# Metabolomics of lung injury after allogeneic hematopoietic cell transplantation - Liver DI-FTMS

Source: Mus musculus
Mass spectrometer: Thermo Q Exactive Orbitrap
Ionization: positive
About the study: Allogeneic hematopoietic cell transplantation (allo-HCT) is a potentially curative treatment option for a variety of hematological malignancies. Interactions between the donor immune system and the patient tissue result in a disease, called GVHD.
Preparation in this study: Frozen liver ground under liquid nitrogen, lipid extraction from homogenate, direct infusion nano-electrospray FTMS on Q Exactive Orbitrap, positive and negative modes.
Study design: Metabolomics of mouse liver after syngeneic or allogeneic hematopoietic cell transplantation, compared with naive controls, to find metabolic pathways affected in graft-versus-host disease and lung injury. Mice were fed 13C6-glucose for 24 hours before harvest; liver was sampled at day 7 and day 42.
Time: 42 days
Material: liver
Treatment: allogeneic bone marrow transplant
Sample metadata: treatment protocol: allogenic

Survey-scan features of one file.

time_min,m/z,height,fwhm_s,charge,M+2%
3.54,925.796,2.9e6,156,1,-
3.54,868.739,2.1e6,156,-,-
3.54,927.811,1.8e6,156,1,44
3.54,769.606,1.8e6,156,1,-
3.54,816.619,1.6e6,27,-,-
3.54,946.785,1.5e6,65,1,-
3.54,905.763,1.3e6,108,-,-
3.54,793.624,1.3e6,124,-,-
3.54,886.400,1.2e6,151,1,-
3.54,794.627,1.2e6,54,-,-
3.54,915.849,1.0e6,65,-,-
3.54,610.541,8.9e5,156,-,-
3.54,462.147,8.7e5,151,-,-
3.54,776.637,8.6e5,70,-,-
3.54,868.846,8.3e5,156,-,-
3.54,830.569,8.1e5,156,1,-
3.54,881.748,7.9e5,156,-,-
3.63,875.789,3.4e7,156,1,65
3.63,872.770,3.4e7,156,1,7
3.63,806.569,1.5e7,156,1,-
3.63,875.780,1.5e7,156,-,-
3.63,783.573,1.3e7,81,1,63
3.63,760.585,9.6e6,156,-,-
3.63,811.604,9.2e6,156,-,-
3.63,787.604,8.0e6,156,1,61
3.63,849.773,7.2e6,75,-,-
3.63,809.580,6.5e6,156,-,-
3.63,901.796,6.4e6,156,-,-
3.63,902.817,6.0e6,156,-,-
3.63,903.812,5.6e6,97,-,-
3.63,851.780,5.4e6,75,1,39
3.63,813.611,5.1e6,156,1,39
3.63,888.842,5.0e6,156,-,-
3.63,886.835,4.8e6,156,-,-
3.63,899.780,4.6e6,156,-,-
3.63,880.797,4.4e6,156,1,-
3.63,873.765,4.2e6,156,1,-
3.63,893.858,3.8e6,156,-,-
3.63,884.810,3.4e6,156,-,-
3.63,860.811,3.3e6,156,-,-
